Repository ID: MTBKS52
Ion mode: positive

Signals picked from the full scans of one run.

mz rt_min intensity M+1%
158.968 14.54 1.7e1 -
541.190 14.55 2.2e1 -
506.480 14.55 1.8e1 -
506.264 14.55 1.6e1 -
338.350 14.55 9.2e0 -
145.961 14.56 2.7e1 -
115.966 14.56 2.1e1 -
241.890 14.56 1.9e1 -
338.345 14.56 1.7e1 -
270.605 14.56 1.6e1 -
537.196 14.56 1.2e1 -
927.245 14.56 9.1e0 -
223.997 14.57 2.8e1 -
660.650 14.57 1.0e1 -
380.350 14.57 9.1e0 -
182.193 14.60 1.2e1 -
482.474 14.60 1.2e1 -
114.018 14.60 1.2e1 -
562.552 14.60 9.1e0 -
448.266 14.61 4.7e1 -
270.104 14.61 4.4e1 -
144.985 14.61 1.6e1 -
618.600 14.61 1.0e1 -
584.489 14.62 1.0e1 -
101.510 14.63 1.1e1 -
632.630 14.63 1.0e1 -
366.328 14.63 9.1e0 -
101.074 14.64 3.0e1 -
433.235 14.64 9.1e0 -
495.483 14.64 9.1e0 -
466.268 14.65 4.8e1 41
538.538 14.65 1.7e1 -
494.482 14.65 1.3e1 -
452.420 14.65 1.1e1 -
271.104 14.65 2.1e1 -
508.505 14.65 1.5e1 -
563.535 14.65 1.2e1 -
506.488 14.65 1.2e1 -
478.444 14.65 1.0e1 -
271.099 14.66 2.5e1 -
578.572 14.66 1.5e1 -
518.472 14.66 1.2e1 -
638.635 14.66 1.2e1 -
580.590 14.67 1.6e1 44
582.608 14.67 1.4e1 -
286.903 14.67 1.3e1 -
541.201 14.68 3.6e1 -
654.357 14.68 1.4e1 -
731.441 14.68 1.4e1 -
399.316 14.68 9.1e0 -
142.996 14.69 2.6e1 -
546.524 14.69 1.6e1 -
224.995 14.69 1.3e1 -
114.020 14.69 1.0e1 -
622.634 14.70 1.9e1 -
618.620 14.70 1.6e1 -
566.564 14.70 1.5e1 -
453.805 14.70 1.2e1 -
537.197 14.70 1.1e1 -
245.891 14.71 2.3e1 -
567.577 14.71 9.1e0 -
449.262 14.71 1.7e1 -
507.483 14.71 1.2e1 -
141.986 14.72 4.2e1 -
536.523 14.72 1.4e1 -
146.984 14.72 9.1e0 -
624.651 14.73 1.2e1 -
448.258 14.74 4.2e1 -
223.994 14.75 3.2e1 -
566.574 14.75 1.5e1 -
576.560 14.75 1.3e1 -
454.450 14.75 9.1e0 -
560.529 14.75 9.1e0 -
641.125 14.75 9.1e0 -
466.277 14.76 3.9e1 -
142.992 14.76 2.3e1 -
524.526 14.76 1.7e1 -
508.495 14.76 1.6e1 -
510.502 14.76 1.3e1 -
610.627 14.76 1.1e1 -
582.587 14.76 1.1e1 -
540.201 14.77 2.0e1 -
552.562 14.77 1.8e1 -
606.603 14.77 1.4e1 -
520.501 14.77 1.3e1 -
927.275 14.78 9.1e0 -
622.631 14.79 1.5e1 -
571.477 14.79 1.4e1 -
839.500 14.79 1.1e1 -
662.648 14.79 9.1e0 -
467.284 14.80 2.9e1 -
548.527 14.80 1.7e1 -
648.646 14.80 1.4e1 -
568.598 14.80 1.4e1 -
101.511 14.80 1.1e1 -
578.206 14.80 9.0e0 -
244.889 14.81 1.6e1 -
546.518 14.81 1.6e1 -
646.637 14.81 1.5e1 -
101.009 14.81 1.4e1 -
498.513 14.81 1.4e1 -
270.283 14.81 1.3e1 -
610.639 14.81 1.3e1 -
100.965 14.81 1.0e1 -
408.377 14.81 9.8e0 -
137.967 14.81 9.1e0 -
182.968 14.81 4.4e1 -
270.099 14.81 3.1e1 -
550.556 14.81 1.3e1 -
687.142 14.81 1.2e1 -
633.619 14.81 1.0e1 -
504.464 14.81 1.0e1 -
113.520 14.82 1.1e1 -
138.982 14.82 1.1e1 -
607.579 14.82 8.1e0 -
311.265 14.83 4.1e1 -
512.418 14.83 1.0e1 -
270.104 14.84 2.7e1 -
552.551 14.84 2.0e1 -
590.575 14.84 1.8e1 -
482.482 14.84 1.8e1 -
290.618 14.84 1.7e1 -
492.471 14.85 1.4e1 -
113.968 14.85 1.3e1 -
541.209 14.86 4.3e1 -
522.510 14.86 2.3e1 -
302.990 14.86 1.6e1 -
543.209 14.86 1.6e1 -
660.660 14.86 1.1e1 -
282.285 14.87 4.4e1 -
632.620 14.87 1.9e1 -
608.618 14.87 1.7e1 -
283.293 14.87 1.4e1 -
561.535 14.87 1.0e1 -
492.457 14.87 1.3e1 -
102.130 14.87 1.2e1 -
537.524 14.88 1.5e1 -
674.677 14.88 1.3e1 -
607.614 14.88 1.2e1 -
466.450 14.88 1.1e1 -
688.685 14.88 1.0e1 -
589.554 14.89 9.1e0 -
146.990 14.89 8.5e0 -
536.532 14.90 2.0e1 -
485.293 14.90 1.7e1 -
618.608 14.90 1.7e1 -
532.495 14.90 1.7e1 -
588.567 14.90 1.4e1 -
599.425 14.90 1.0e1 -
178.997 14.91 9.1e0 -
595.614 14.91 9.1e0 -
646.647 14.92 1.7e1 -
580.583 14.93 2.9e1 -
482.475 14.93 2.5e1 -
506.478 14.93 1.9e1 -
114.018 14.93 1.9e1 -
607.601 14.93 1.4e1 -
651.680 14.93 9.1e0 -
245.887 14.94 3.7e1 -
564.559 14.94 2.3e1 -
484.484 14.94 1.4e1 -
154.981 14.94 1.2e1 -
158.963 14.94 1.0e1 -
147.963 14.94 9.2e0 -
597.606 14.94 9.1e0 -
536.523 14.95 2.1e1 -
614.575 14.95 1.7e1 -
246.886 14.95 1.5e1 -
521.506 14.95 1.1e1 -
672.676 14.95 9.7e0 -
550.540 14.96 3.4e1 -
567.570 14.96 1.5e1 -
656.640 14.96 9.1e0 -
522.502 14.97 2.5e1 -
566.574 14.97 2.4e1 -
622.637 14.97 1.9e1 -
145.963 14.98 3.7e1 -
578.566 14.98 2.4e1 -
467.287 14.98 2.1e1 -
622.623 14.98 1.4e1 -
525.518 14.98 1.2e1 -
549.524 14.98 1.7e1 -
185.998 14.98 1.4e1 -
526.540 14.98 1.4e1 -
540.207 14.98 1.0e1 -
584.633 14.98 8.2e0 -
541.210 14.99 3.3e1 -
527.544 14.99 9.1e0 -
668.627 14.99 8.3e0 -
337.178 15.00 2.5e1 -
137.966 15.00 1.3e1 -
183.973 15.00 1.2e1 -
595.625 15.00 1.2e1 -
101.967 15.00 1.0e1 -
302.987 15.01 2.1e1 -
337.173 15.01 1.9e1 -
646.623 15.01 1.9e1 -
100.960 15.01 1.8e1 -
563.543 15.01 1.6e1 -
270.105 15.01 1.4e1 -
102.510 15.01 1.0e1 -
544.499 15.02 1.5e1 -
580.206 15.02 1.3e1 -
559.521 15.02 1.1e1 -
284.917 15.03 4.5e1 -
578.575 15.03 2.0e1 -
188.986 15.03 1.4e1 -
558.521 15.03 1.3e1 -
577.536 15.03 1.3e1 -
589.562 15.03 1.2e1 -
245.885 15.03 4.2e1 -
136.027 15.03 9.1e0 -
534.508 15.04 2.8e1 -
113.521 15.04 1.7e1 -
182.201 15.04 1.4e1 -
246.893 15.04 1.3e1 -
927.264 15.04 1.3e1 -
647.636 15.04 1.1e1 -
102.510 15.04 1.0e1 -
834.566 15.04 9.4e0 -
256.920 15.05 2.7e1 -
535.516 15.05 1.9e1 -
551.534 15.05 1.8e1 -
484.480 15.05 1.4e1 -
523.513 15.05 1.2e1 -
543.217 15.05 1.1e1 -
111.981 15.05 1.0e1 -
138.982 15.06 3.0e1 -
538.546 15.06 2.7e1 -
571.486 15.06 1.2e1 -
207.026 15.06 9.1e0 -
113.968 15.07 2.6e1 -
568.584 15.07 2.5e1 -
674.673 15.07 1.3e1 -
448.264 15.07 1.2e1 -
528.437 15.07 1.1e1 -
560.521 15.08 2.9e1 -
539.195 15.08 2.1e1 -
618.603 15.08 2.1e1 -
571.504 15.08 2.1e1 -
509.492 15.08 1.8e1 -
537.533 15.08 1.7e1 -
586.546 15.08 1.1e1 -
185.995 15.08 9.5e0 -
510.507 15.09 3.3e1 -
508.497 15.09 2.9e1 -
650.677 15.09 2.0e1 -
101.969 15.09 1.6e1 -
102.507 15.09 1.3e1 -
244.891 15.09 2.7e1 -
634.629 15.09 2.4e1 -
623.644 15.09 2.0e1 -
521.487 15.09 1.2e1 -
700.684 15.09 1.2e1 -
188.982 15.09 9.1e0 -
538.533 15.10 3.0e1 -
117.965 15.10 2.5e1 -
526.535 15.10 2.2e1 -
124.969 15.10 1.6e1 -
624.647 15.10 1.6e1 -
525.538 15.10 1.3e1 -
592.582 15.11 3.0e1 -
606.608 15.11 2.8e1 -
447.249 15.11 2.5e1 -
158.968 15.11 2.2e1 -
644.614 15.11 1.7e1 -
595.604 15.11 1.3e1 -
684.639 15.11 1.1e1 -
495.834 15.11 1.0e1 -
663.467 15.11 1.0e1 -
534.512 15.12 3.3e1 -
548.523 15.12 2.9e1 -
541.198 15.12 2.6e1 -
512.530 15.12 2.5e1 -
608.621 15.12 2.4e1 -
447.259 15.12 2.1e1 -
504.458 15.12 1.3e1 -
429.310 15.12 1.1e1 -
678.711 15.12 9.1e0 -
528.556 15.12 9.1e0 -
562.539 15.13 2.9e1 -
618.597 15.13 2.5e1 -
492.457 15.13 2.4e1 -
137.971 15.13 1.7e1 -
514.537 15.13 1.0e1 -
580.581 15.14 2.7e1 -
518.478 15.14 2.1e1 -
565.563 15.14 1.8e1 -
593.580 15.14 1.4e1 -
124.968 15.14 1.4e1 -
543.215 15.14 1.1e1 -
103.961 15.14 1.3e1 -
138.983 15.15 3.6e1 -
552.553 15.15 3.6e1 -
496.494 15.15 2.9e1 -
619.606 15.15 1.7e1 -
716.574 15.15 8.1e0 -
524.530 15.16 4.4e1 -
507.277 15.16 4.2e1 -
510.504 15.16 3.3e1 48
532.501 15.16 2.1e1 -
537.524 15.16 1.9e1 -
607.594 15.16 1.7e1 -
658.631 15.16 1.6e1 -
638.679 15.16 1.5e1 -
511.516 15.16 1.3e1 -
556.477 15.16 1.1e1 -
111.279 15.16 1.0e1 -
536.531 15.17 3.2e1 -
244.894 15.17 2.2e1 -
286.911 15.17 1.7e1 -
660.638 15.17 1.7e1 -
561.527 15.17 1.5e1 -
464.435 15.17 1.3e1 -
499.503 15.17 1.3e1 -
694.728 15.17 1.2e1 -
576.556 15.18 3.6e1 -
563.546 15.18 1.5e1 -
136.026 15.18 1.4e1 -
556.587 15.18 1.2e1 -
282.917 15.18 1.0e1 -
300.905 15.18 8.6e0 -
286.919 15.19 2.1e1 -
581.587 15.19 1.9e1 -
125.978 15.19 1.5e1 -
520.491 15.20 3.2e1 -
578.568 15.20 3.1e1 -
622.635 15.20 3.1e1 -
453.791 15.20 3.0e1 -
616.584 15.20 2.7e1 -
224.996 15.20 1.6e1 -
182.197 15.20 1.4e1 -
531.483 15.20 1.0e1 -
145.960 15.20 4.8e1 -
566.568 15.20 3.5e1 -
606.596 15.20 3.1e1 -
604.585 15.20 2.4e1 -
494.806 15.20 2.4e1 -
532.488 15.20 2.2e1 -
608.634 15.20 2.1e1 -
468.465 15.20 1.5e1 -
101.970 15.20 1.3e1 -
465.280 15.20 1.3e1 -
589.550 15.20 1.1e1 -
675.681 15.20 1.0e1 -
620.618 15.21 3.7e1 -
630.601 15.21 2.3e1 -
591.580 15.21 1.6e1 -
647.640 15.21 1.6e1 -
559.514 15.21 1.5e1 -
550.541 15.22 3.1e1 -
566.578 15.22 2.9e1 -
614.558 15.22 2.4e1 -
664.675 15.22 2.0e1 -
495.488 15.22 1.6e1 -
698.665 15.22 1.6e1 -
688.680 15.22 1.5e1 -
542.583 15.22 1.3e1 -
656.615 15.22 1.3e1 -
339.353 15.22 1.0e1 -
128.954 15.22 9.1e0 -
245.890 15.23 4.4e1 -
562.541 15.23 3.2e1 -
453.798 15.23 3.1e1 -
526.545 15.23 2.5e1 -
158.973 15.23 2.5e1 -
609.632 15.23 1.7e1 -
564.558 15.24 4.1e1 45
548.516 15.24 3.4e1 -
590.573 15.24 3.0e1 -
556.495 15.24 1.7e1 -
172.991 15.24 9.1e0 -
672.651 15.25 2.0e1 -
829.503 15.25 1.4e1 -
558.501 15.25 1.4e1 -
147.945 15.25 1.3e1 -
471.484 15.25 9.7e0 -
534.501 15.25 2.5e1 -
579.579 15.25 2.4e1 -
631.594 15.25 1.6e1 -
527.540 15.25 1.1e1 -
111.282 15.26 1.4e1 -
111.971 15.26 1.2e1 -
654.611 15.26 1.2e1 -
245.886 15.27 5.0e1 -
540.560 15.27 2.7e1 -
286.911 15.27 1.8e1 -
591.574 15.27 1.8e1 -
649.659 15.27 1.8e1 -
563.539 15.27 1.7e1 -
149.026 15.27 1.0e1 -
165.995 15.28 4.7e1 -
632.620 15.28 2.9e1 -
560.526 15.28 2.7e1 -
541.210 15.28 2.1e1 -
559.500 15.28 1.5e1 -
547.508 15.28 1.4e1 -
570.494 15.28 1.3e1 -
508.276 15.28 1.2e1 -
504.460 15.28 1.1e1 -
